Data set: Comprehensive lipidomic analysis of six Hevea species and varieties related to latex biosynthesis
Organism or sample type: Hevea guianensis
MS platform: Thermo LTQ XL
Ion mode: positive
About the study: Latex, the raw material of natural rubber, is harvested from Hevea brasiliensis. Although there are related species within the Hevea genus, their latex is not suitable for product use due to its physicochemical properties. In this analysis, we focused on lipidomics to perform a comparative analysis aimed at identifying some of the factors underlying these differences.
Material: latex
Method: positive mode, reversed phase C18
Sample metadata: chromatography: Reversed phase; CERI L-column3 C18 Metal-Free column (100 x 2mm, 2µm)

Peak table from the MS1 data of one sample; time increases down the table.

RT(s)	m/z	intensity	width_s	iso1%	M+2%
600	533.4	3.5e3	49	-	-
602	221.1	3.2e3	56	-	-
603	223.1	4.8e3	10	-	-
603	219.2	2.9e3	24	-	-
604	993.4	5.1e3	26	-	-
604	596.2	3.5e3	22	-	-
604	1015.4	3.2e3	27	-	-
604	281.1	2.9e3	9	-	-
606	994.4	3.7e3	17	-	-
606	504.1	2.5e3	3	-	-
607	401.1	2.5e3	11	-	-
608	331.2	3.2e3	54	-	-
608	791.4	2.3e3	10	-	-
613	519.2	2.4e3	16	-	-
613	203.1	2.0e3	18	-	-
616	311.3	2.3e3	16	-	-
625	519.2	2.5e3	20	-	-
627	637.2	1.9e3	17	-	-
629	621.2	2.9e3	48	-	-
629	1296.6	2.9e3	10	-	-
629	487.3	4.0e3	40	-	-
629	299.1	3.8e3	10	-	-
629	715.2	2.6e3	8	-	-
631	311.3	3.1e3	17	-	-
633	503.1	5.3e3	13	-	-
635	339.3	3.5e3	8	-	-
637	356.1	2.3e3	9	-	-
637	600.5	1.6e3	10	-	-
639	519.2	2.9e3	25	-	-
643	331.2	2.3e3	17	-	-
644	503.1	5.3e3	72	-	-
644	1286.6	4.4e3	20	85	-
645	219.2	2.6e3	27	-	-
646	415.2	5.0e3	6	-	-
646	1264.5	2.2e3	7	-	-
646	281.0	4.5e3	41	-	-
647	341.1	4.9e3	13	-	-
649	1146.6	3.2e3	153	-	-
649	1263.4	1.9e3	13	-	-
650	579.2	3.3e3	27	-	-
652	596.2	2.6e3	14	-	-
652	209.1	2.4e3	28	-	-
656	504.2	3.3e3	11	-	-
660	698.2	1.9e3	8	-	-
662	702.5	4.2e3	10	-	-
662	574.6	3.5e3	49	-	-
662	281.1	3.2e3	20	-	-
662	791.4	1.9e3	6	-	-
663	299.1	5.3e3	56	-	-
664	401.1	3.1e3	5	-	-
666	762.3	3.1e3	25	-	-
666	596.1	3.0e3	11	-	-
666	731.2	2.6e3	9	-	-
667	415.1	4.1e3	28	-	-
667	621.2	2.5e3	13	-	-
672	401.1	3.0e3	23	-	-
674	687.2	2.2e3	7	-	-
675	487.3	3.3e3	10	-	-
676	341.1	5.2e3	7	-	-
676	249.1	3.2e3	46	-	-
676	223.1	5.2e3	7	-	-
680	223.1	5.0e3	5	-	-
680	209.1	2.9e3	13	-	-
680	403.2	2.1e3	6	-	-
680	1508.7	4.9e3	10	-	-
680	415.2	4.7e3	14	-	-
680	297.1	2.9e3	8	-	-
681	411.3	2.8e3	9	-	-
681	349.2	2.7e3	6	-	-
682	397.2	1.9e3	6	-	-
682	221.1	3.2e3	57	-	-
683	353.2	4.4e3	10	-	-
686	698.2	2.7e3	3	-	-
687	371.1	5.2e3	50	-	-
691	265.2	3.8e3	10	-	-
693	523.3	4.3e3	11	-	-
693	519.2	2.6e3	19	-	-
693	283.3	2.9e3	26	-	-
695	282.3	5.2e3	11	-	-
695	281.1	3.0e3	30	-	-
696	341.1	5.2e3	18	-	-
696	209.1	2.8e3	4	-	-
696	576.6	2.0e3	7	-	-
697	621.1	2.8e3	18	-	-
699	698.2	3.5e3	28	-	-
700	737.2	2.3e3	6	-	-
703	283.3	2.6e3	13	-	-
704	489.1	1.9e3	7	-	-
704	305.2	3.0e3	7	-	-
704	209.1	1.9e3	11	-	-
706	1260.6	3.3e3	11	-	-
708	331.2	3.6e3	62	-	-
708	401.1	3.2e3	11	-	-
708	349.2	3.0e3	14	-	-
708	311.3	2.7e3	8	-	-
711	745.3	3.6e3	65	-	-
711	487.3	3.5e3	26	-	-
712	367.2	2.9e3	14	-	-
714	299.1	4.8e3	13	-	-
715	209.1	2.3e3	9	-	-
720	249.1	2.2e3	12	-	-
721	554.6	5.1e3	17	-	-
723	445.1	3.2e3	16	-	-
724	503.1	4.8e3	29	-	-
724	299.0	4.6e3	4	-	-
724	790.4	4.4e3	81	-	-
725	519.2	3.4e3	43	-	-
727	621.2	2.6e3	16	-	-
729	1011.0	2.8e3	11	-	-
730	341.1	4.7e3	6	-	-
730	1146.6	2.5e3	9	-	-
731	359.0	5.2e3	15	-	-
732	281.1	3.2e3	24	-	-
732	221.1	3.0e3	8	-	-
732	737.2	2.8e3	8	-	-
732	249.1	2.6e3	13	-	-
733	283.3	3.0e3	33	-	-
733	767.3	2.7e3	9	-	-
733	356.1	2.1e3	13	-	-
735	368.4	2.7e3	9	-	-
739	487.3	3.1e3	8	-	-
740	731.2	2.2e3	8	-	-
741	341.1	5.0e3	10	-	-
741	621.2	2.2e3	8	-	-
743	297.1	3.4e3	12	-	-
743	221.1	3.4e3	13	-	-
743	430.1	1.8e3	5	-	-
744	519.2	2.7e3	8	-	-
745	745.3	3.5e3	92	-	-
745	281.1	3.1e3	15	-	-
747	791.3	3.0e3	38	-	-
749	485.4	3.4e3	25	-	-
749	519.2	2.5e3	28	-	-
750	503.1	4.9e3	43	42	-
751	359.0	4.6e3	22	-	-
752	445.4	1.8e3	10	-	-
752	1135.0	4.3e3	13	-	-
752	1134.5	3.8e3	8	-	-
752	485.4	3.2e3	13	-	-
752	687.2	3.1e3	6	-	-
752	213.2	2.1e3	9	-	-
754	281.1	4.6e3	16	-	-
761	297.1	3.1e3	22	-	-
761	487.3	2.9e3	59	-	-
761	791.2	2.6e3	4	-	-
761	249.1	2.1e3	14	-	-
762	401.1	3.4e3	21	-	-
763	221.1	3.9e3	13	-	-
765	415.1	4.9e3	23	-	-
766	584.4	3.3e3	10	-	-
767	532.4	3.6e3	40	-	-
767	349.2	2.4e3	12	-	-
767	639.2	3.3e3	47	-	-
767	596.2	2.9e3	10	-	-
768	762.3	4.3e3	19	-	-
768	249.1	2.2e3	4	-	-
769	503.1	5.0e3	46	-	-
771	1259.1	2.6e3	7	-	-
771	1260.6	2.3e3	25	-	-
772	534.6	4.0e3	29	-	-
772	203.1	3.0e3	9	-	-
777	359.0	4.2e3	14	-	-
779	281.2	2.9e3	12	-	-
781	221.1	3.2e3	87	-	-
781	519.2	2.8e3	33	-	-
782	737.2	3.4e3	80	-	-
782	762.3	3.4e3	9	-	-
782	489.3	3.3e3	7	-	-
782	300.1	1.5e3	17	-	-
784	582.6	3.2e3	10	-	-
784	225.0	3.1e3	45	-	-
786	865.2	5.1e3	19	-	-
790	483.4	3.9e3	19	-	-
790	883.3	1.9e3	10	-	-
794	281.1	3.9e3	39	-	-
795	331.2	2.9e3	48	-	-
795	349.2	2.2e3	25	-	-
795	313.3	1.8e3	5	-	-
796	401.1	3.4e3	34	-	-
797	744.4	3.0e3	6	-	-
797	1146.6	2.8e3	94	-	-
798	297.1	3.3e3	79	-	-
800	560.6	4.1e3	30	-	-
800	687.2	3.5e3	71	-	-
800	532.4	3.2e3	33	-	-
800	762.3	3.0e3	37	-	-
800	1260.6	2.2e3	15	-	-
800	301.1	1.8e3	7	-	-
801	790.4	4.2e3	75	-	-
801	519.2	3.4e3	30	-	-
801	767.3	2.1e3	10	-	-
805	225.1	2.3e3	18	-	-
807	414.3	4.5e3	15	-	-
813	359.0	5.0e3	53	-	-
816	393.3	4.1e3	17	-	-
816	823.6	3.9e3	8	-	-
816	639.2	2.5e3	7	-	-
816	884.3	2.0e3	13	-	-
819	519.2	2.7e3	12	-	-
819	414.3	2.7e3	6	-	-
